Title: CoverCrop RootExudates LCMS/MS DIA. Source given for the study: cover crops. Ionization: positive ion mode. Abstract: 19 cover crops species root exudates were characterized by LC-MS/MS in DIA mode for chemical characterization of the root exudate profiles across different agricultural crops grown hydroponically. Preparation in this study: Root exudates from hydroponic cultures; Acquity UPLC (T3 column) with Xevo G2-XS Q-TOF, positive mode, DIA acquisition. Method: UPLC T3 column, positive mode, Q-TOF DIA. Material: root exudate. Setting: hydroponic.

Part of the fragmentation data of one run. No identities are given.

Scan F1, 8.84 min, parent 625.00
109.1013 [0.16] / 115.0550 [0.13] / 119.0858 [0.17] / 121.1011 [0.17] / 123.0803 [0.29] / 128.0620 [0.38]
143.0853 [0.29] / 165.0699 [0.17] / 195.1158 [0.18] / 213.1281 [0.19] / 327.1570 [0.64] / 349.2342 [0.23]
389.2330 [0.14] / 403.2438 [0.15] / 405.2602 [0.27] / 447.2718 [0.20] / 449.2867 [0.15] / 491.2975 [0.15]
505.3137 [0.14] / 511.2513 [1.00] / 512.2559 [0.24] / 614.3511 [0.13]

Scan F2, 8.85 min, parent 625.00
95.0858 [0.16] / 107.0856 [0.16] / 109.1015 [0.18] / 119.0862 [0.17] / 121.1010 [0.19] / 123.0806 [0.37]
128.0620 [0.34] / 143.0853 [0.26] / 195.1167 [0.16] / 261.1848 [0.24] / 317.2097 [0.17] / 327.1573 [0.61]
349.2350 [0.23] / 387.2616 [0.20] / 403.2453 [0.32] / 405.2610 [0.33] / 447.2718 [0.25] / 449.2853 [0.18]
491.2985 [0.16] / 505.3120 [0.18] / 511.2512 [1.00] / 512.2552 [0.23]

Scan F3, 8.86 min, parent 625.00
91.0545 [0.14] / 109.1014 [0.15] / 119.0852 [0.16] / 121.1008 [0.18] / 123.0805 [0.34] / 128.0622 [0.30]
133.1009 [0.14] / 261.1844 [0.55] / 327.1562 [0.54] / 328.3106 [0.16] / 349.2331 [0.16] / 387.2639 [0.24]
389.2300 [0.14] / 403.2449 [0.56] / 405.2589 [0.26] / 433.2560 [0.14] / 447.2711 [0.24] / 489.2837 [0.14]
505.3113 [0.17] / 511.2502 [1.00] / 512.2551 [0.25] / 547.3209 [0.14]

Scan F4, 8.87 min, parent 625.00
107.0854 [0.13] / 109.1011 [0.12] / 115.0543 [0.12] / 119.0859 [0.13] / 121.1009 [0.13] / 123.0807 [0.28]
128.0616 [0.30] / 143.0850 [0.12] / 261.1844 [0.48] / 327.1557 [0.62] / 349.2340 [0.13] / 387.2661 [0.19]
389.2304 [0.15] / 403.2439 [0.48] / 405.2587 [0.19] / 447.2696 [0.19] / 449.2845 [0.12] / 491.2955 [0.12]
505.3122 [0.14] / 511.2500 [1.00] / 512.2549 [0.25] / 549.3381 [0.12]

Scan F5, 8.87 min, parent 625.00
91.0542 [0.11] / 115.0543 [0.12] / 121.1011 [0.13] / 123.0806 [0.25] / 127.0540 [0.12] / 128.0618 [0.33]
133.1002 [0.11] / 261.1846 [0.36] / 327.1559 [0.81] / 328.1596 [0.15] / 349.2336 [0.13] / 387.2689 [0.15]
389.2297 [0.11] / 403.2448 [0.38] / 405.2591 [0.13] / 437.2152 [0.17] / 447.2723 [0.16] / 491.2940 [0.13]
505.3126 [0.13] / 511.2506 [1.00] / 512.2548 [0.25] / 591.3594 [0.11]

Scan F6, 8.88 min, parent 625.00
107.0854 [0.10] / 109.1013 [0.10] / 115.0541 [0.14] / 121.1006 [0.11] / 123.0807 [0.22] / 127.0543 [0.14]
128.0620 [0.40] / 143.0854 [0.14] / 261.1848 [0.22] / 327.1561 [1.00] / 328.1595 [0.18] / 349.2332 [0.10]
351.1789 [0.11] / 387.2650 [0.11] / 403.2442 [0.24] / 405.2602 [0.12] / 437.2150 [0.21] / 447.2697 [0.15]
505.3136 [0.12] / 511.2507 [0.89] / 512.2543 [0.21] / 549.3398 [0.10]

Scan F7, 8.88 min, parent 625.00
91.0543 [0.09] / 109.1013 [0.10] / 115.0546 [0.15] / 121.1001 [0.09] / 123.0803 [0.19] / 127.0543 [0.14]
128.0619 [0.40] / 129.0679 [0.10] / 143.0850 [0.13] / 165.0712 [0.11] / 327.1558 [1.00] / 328.1594 [0.18]
351.1793 [0.11] / 403.2445 [0.15] / 405.2598 [0.09] / 437.2141 [0.22] / 447.2719 [0.12] / 449.2856 [0.09]
491.2935 [0.10] / 505.3105 [0.10] / 511.2503 [0.67] / 512.2548 [0.17]

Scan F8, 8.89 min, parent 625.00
91.0543 [0.11] / 109.1011 [0.10] / 115.0542 [0.17] / 121.1008 [0.10] / 123.0804 [0.21] / 127.0543 [0.14]
128.0618 [0.41] / 129.0679 [0.12] / 143.0849 [0.15] / 165.0695 [0.13] / 283.2622 [0.16] / 327.1558 [1.00]
328.1598 [0.17] / 333.1479 [0.10] / 351.1790 [0.11] / 403.2472 [0.12] / 437.2144 [0.24] / 447.2721 [0.14]
449.2834 [0.10] / 491.3002 [0.10] / 511.2505 [0.59] / 512.2556 [0.14]

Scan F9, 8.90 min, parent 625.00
109.1007 [0.12] / 115.0541 [0.18] / 119.0854 [0.11] / 123.0803 [0.24] / 127.0537 [0.15] / 128.0614 [0.39]
129.0685 [0.15] / 143.0847 [0.14] / 155.0851 [0.12] / 165.0705 [0.19] / 199.1121 [0.13] / 283.2621 [0.72]
284.2654 [0.14] / 327.1559 [1.00] / 328.1595 [0.18] / 402.3559 [0.16] / 437.2133 [0.28] / 447.2706 [0.18]
449.2865 [0.11] / 505.3075 [0.14] / 511.2502 [0.62] / 512.2535 [0.14]

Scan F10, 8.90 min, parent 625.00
115.0541 [0.10] / 121.1007 [0.08] / 123.0802 [0.14] / 127.0542 [0.08] / 128.0616 [0.20] / 129.0680 [0.08]
143.0847 [0.08] / 155.0851 [0.09] / 165.0707 [0.12] / 199.1121 [0.09] / 283.2626 [1.00] / 284.2658 [0.18]
327.1561 [0.49] / 328.1595 [0.08] / 402.3566 [0.21] / 437.2148 [0.15] / 447.2714 [0.12] / 449.2832 [0.08]
489.2852 [0.08] / 505.3128 [0.08] / 511.2504 [0.41] / 512.2546 [0.09]

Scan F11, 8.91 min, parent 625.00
91.0548 [0.05] / 95.0860 [0.06] / 109.1013 [0.06] / 115.0542 [0.07] / 119.0859 [0.06] / 121.1008 [0.07]
123.0806 [0.13] / 128.0619 [0.12] / 129.0688 [0.06] / 155.0855 [0.06] / 165.0707 [0.07] / 199.1118 [0.06]
283.2626 [1.00] / 284.2659 [0.20] / 327.1563 [0.28] / 402.3569 [0.23] / 437.2142 [0.09] / 447.2716 [0.10]
449.2859 [0.06] / 491.2971 [0.06] / 511.2510 [0.34] / 512.2545 [0.07]

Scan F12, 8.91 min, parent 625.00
95.0853 [0.06] / 107.0860 [0.07] / 109.1014 [0.07] / 112.1124 [0.06] / 115.0544 [0.06] / 119.0856 [0.06]
121.1005 [0.07] / 123.0807 [0.14] / 128.0615 [0.09] / 133.1004 [0.06] / 283.2627 [1.00] / 284.2657 [0.18]
327.1560 [0.17] / 402.3571 [0.23] / 431.2857 [0.09] / 437.2141 [0.08] / 447.2702 [0.11] / 449.2845 [0.06]
491.2974 [0.06] / 505.3131 [0.06] / 511.2506 [0.37] / 512.2551 [0.09]
